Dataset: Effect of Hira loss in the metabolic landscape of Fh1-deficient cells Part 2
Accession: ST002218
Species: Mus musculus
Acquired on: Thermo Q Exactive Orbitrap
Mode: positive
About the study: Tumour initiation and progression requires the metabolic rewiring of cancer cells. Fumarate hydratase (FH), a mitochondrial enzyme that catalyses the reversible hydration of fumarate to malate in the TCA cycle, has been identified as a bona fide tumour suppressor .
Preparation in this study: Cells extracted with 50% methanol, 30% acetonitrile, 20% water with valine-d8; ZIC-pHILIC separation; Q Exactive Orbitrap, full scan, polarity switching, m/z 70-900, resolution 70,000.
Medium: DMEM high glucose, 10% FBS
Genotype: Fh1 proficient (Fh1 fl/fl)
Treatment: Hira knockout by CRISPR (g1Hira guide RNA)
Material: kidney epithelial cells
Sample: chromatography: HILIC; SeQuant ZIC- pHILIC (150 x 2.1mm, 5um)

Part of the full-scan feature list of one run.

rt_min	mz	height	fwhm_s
11.65	610.184	1.1e5	13
11.67	442.185	1.1e6	9
11.67	193.143	5.6e5	402
11.67	120.066	4.7e5	144
11.67	220.182	1.3e5	11
11.67	406.090	1.3e5	10
11.67	216.985	1.0e5	6
11.69	111.066	2.2e5	18
11.69	299.163	1.5e5	18
11.69	145.134	1.2e5	15
11.69	253.180	1.1e5	20
11.71	354.123	1.6e5	15
11.71	213.122	1.4e5	69
11.71	255.065	1.3e5	6
11.71	162.076	9.7e4	19
11.73	417.143	6.8e5	8
11.73	425.214	3.2e5	9
11.73	95.060	2.6e5	51
11.73	99.055	1.5e5	25
11.73	245.149	1.5e5	21
11.73	198.185	1.0e5	9
11.75	330.073	1.1e6	24
11.75	193.095	5.4e5	6
11.75	250.093	4.0e5	21
11.75	216.066	4.0e5	9
11.75	129.139	3.4e5	23
11.75	325.043	2.9e5	9
11.75	275.103	2.9e5	9
11.75	260.053	2.6e5	6
11.75	541.162	2.2e5	11
11.75	831.196	2.2e5	25
11.75	203.223	2.1e5	10
11.75	275.171	1.9e5	5
11.75	151.032	1.3e5	16
11.75	176.989	1.0e5	9
11.75	560.078	1.0e5	6
11.75	462.146	9.8e4	13
11.75	244.066	9.8e4	6
11.77	203.052	1.1e6	6
11.77	262.151	6.8e5	6
11.77	244.079	4.6e5	5
11.77	261.121	3.8e5	7
11.77	110.071	3.5e5	14
11.77	232.093	2.6e5	7
11.77	405.200	2.1e5	6
11.77	122.081	2.0e5	7
11.77	746.303	1.6e5	15
11.77	191.066	1.3e5	10
11.77	327.141	1.3e5	7
11.77	138.066	1.1e5	77
11.79	84.044	1.5e5	15
11.81	349.117	5.6e5	53
11.81	157.170	4.6e5	46
11.81	191.111	2.0e5	46
11.81	179.049	1.9e5	29
11.81	131.053	1.5e5	11
11.81	296.064	1.5e5	7
11.81	106.050	1.3e5	15
11.81	432.069	9.5e4	18
11.83	520.332	2.3e5	16
11.83	187.071	2.1e5	7
11.83	132.102	2.0e5	25
11.83	315.058	1.9e5	6
11.83	487.207	1.8e5	6
11.83	767.180	1.8e5	29
11.83	404.023	1.7e5	5
11.83	264.047	1.5e5	16
11.83	813.967	1.4e5	5
11.83	263.054	1.4e5	17
11.83	109.076	1.0e5	46
11.83	115.095	9.2e4	9
11.86	235.092	1.0e6	10
11.86	98.984	9.0e5	6
11.86	270.148	4.9e5	44
11.86	184.005	4.3e5	11
11.86	184.144	2.5e5	11
11.86	212.031	2.3e5	6
11.86	401.195	1.9e5	36
11.86	688.893	1.6e5	7
11.86	730.161	1.4e5	7
11.86	164.136	1.3e5	6
11.86	688.816	1.3e5	7
11.88	519.127	4.9e5	12
11.88	404.236	2.4e5	21
11.88	343.164	2.3e5	15
11.88	830.860	1.4e5	14
11.88	187.080	1.3e5	9
11.88	115.075	1.2e5	20
11.88	350.121	1.1e5	19
11.88	215.102	1.0e5	18
11.88	156.102	9.8e4	5
11.90	819.124	1.0e6	10
11.90	213.040	6.2e5	9
11.90	845.149	4.1e5	6
11.90	422.036	3.7e5	11
11.90	196.080	3.2e5	43
11.90	746.468	2.5e5	6
11.90	405.120	2.4e5	6
11.90	634.166	2.1e5	7
11.90	194.033	1.9e5	5
11.90	263.049	1.8e5	14
11.90	74.060	1.6e5	385
11.92	213.094	7.4e5	43
11.92	114.066	6.9e5	383
11.92	445.061	5.7e5	10
11.92	138.055	5.7e5	9
11.92	290.020	3.7e5	10
11.92	656.097	3.0e5	9
11.92	405.009	2.9e5	10
11.92	606.144	1.4e5	7
11.92	616.044	1.3e5	7
11.92	168.065	1.2e5	9
11.92	183.102	1.1e5	74
11.92	867.130	1.0e5	7
11.94	195.088	4.3e5	24
11.94	144.065	2.8e5	10
11.94	184.049	2.0e5	9
11.94	841.105	2.0e5	11
11.94	431.198	1.2e5	16
11.94	155.107	1.1e5	5
11.94	767.258	9.6e4	12
11.94	261.242	9.2e4	28
11.96	212.087	7.9e5	24
11.96	234.025	6.9e5	15
11.96	216.014	5.2e5	15
11.96	292.114	2.8e5	6
11.96	895.558	1.9e5	16
11.96	184.007	1.6e5	8
11.96	394.189	1.4e5	25
11.96	292.102	1.2e5	5
11.98	88.076	7.7e5	66
11.98	615.154	4.2e5	9
11.98	324.059	3.4e5	10
11.98	279.686	1.5e5	14
11.98	212.133	1.4e5	11
11.98	239.149	1.1e5	141
11.98	274.092	1.1e5	6
11.98	325.154	1.0e5	9
12.00	630.071	3.6e5	19
12.00	157.097	2.4e5	16
12.00	365.207	1.6e5	18
12.00	445.112	1.5e5	17
12.00	689.125	1.1e5	17
12.00	486.281	1.0e5	11
12.02	262.103	8.7e5	10
12.02	382.200	3.2e5	36
12.02	342.202	1.6e5	15
12.02	204.134	1.5e5	6
12.02	358.164	1.3e5	10
12.02	237.996	1.3e5	13
12.02	652.051	1.2e5	8
12.02	343.211	1.1e5	29
12.02	163.053	9.5e4	82
12.04	232.140	6.3e5	8
12.04	86.060	4.7e5	51
12.04	257.149	2.8e5	374
12.04	236.073	2.2e5	13
12.06	97.040	1.6e5	81
12.06	275.103	1.3e5	6
12.06	101.107	1.0e5	72
12.06	187.096	9.6e4	91
12.06	639.071	9.6e4	11
12.08	146.165	1.1e6	6
12.08	330.073	5.6e5	9
12.08	450.018	5.2e5	10
12.08	250.051	4.6e5	11
12.08	216.066	1.8e5	9
12.08	349.054	1.7e5	8
12.08	830.945	1.7e5	18
12.08	261.121	1.5e5	9
12.08	425.214	1.3e5	8
12.08	246.133	1.2e5	19
12.08	432.068	1.1e5	11
12.08	188.176	1.1e5	11
12.08	814.330	1.0e5	9
12.11	689.048	2.3e5	14
12.11	746.550	1.6e5	13
12.11	142.086	1.5e5	349
12.11	127.087	1.4e5	40
12.11	208.170	1.2e5	31
12.11	895.662	9.6e4	9
12.13	247.094	1.6e5	13
12.15	639.124	8.7e5	6
12.15	357.056	2.0e5	5
12.15	104.103	2.0e5	8
12.15	233.042	1.7e5	6
12.15	689.203	1.1e5	9
12.17	204.087	9.7e5	9
12.17	104.111	1.8e5	7
12.19	221.077	3.8e5	10
12.19	514.837	1.1e5	27
12.19	134.045	9.3e4	14
12.21	140.011	1.0e6	16
12.21	433.887	7.6e5	25
12.21	144.982	7.3e5	244
12.21	268.103	1.9e5	11
12.21	116.011	1.5e5	15
12.21	658.741	1.3e5	22
12.21	392.914	1.2e5	15
12.21	573.820	1.2e5	17
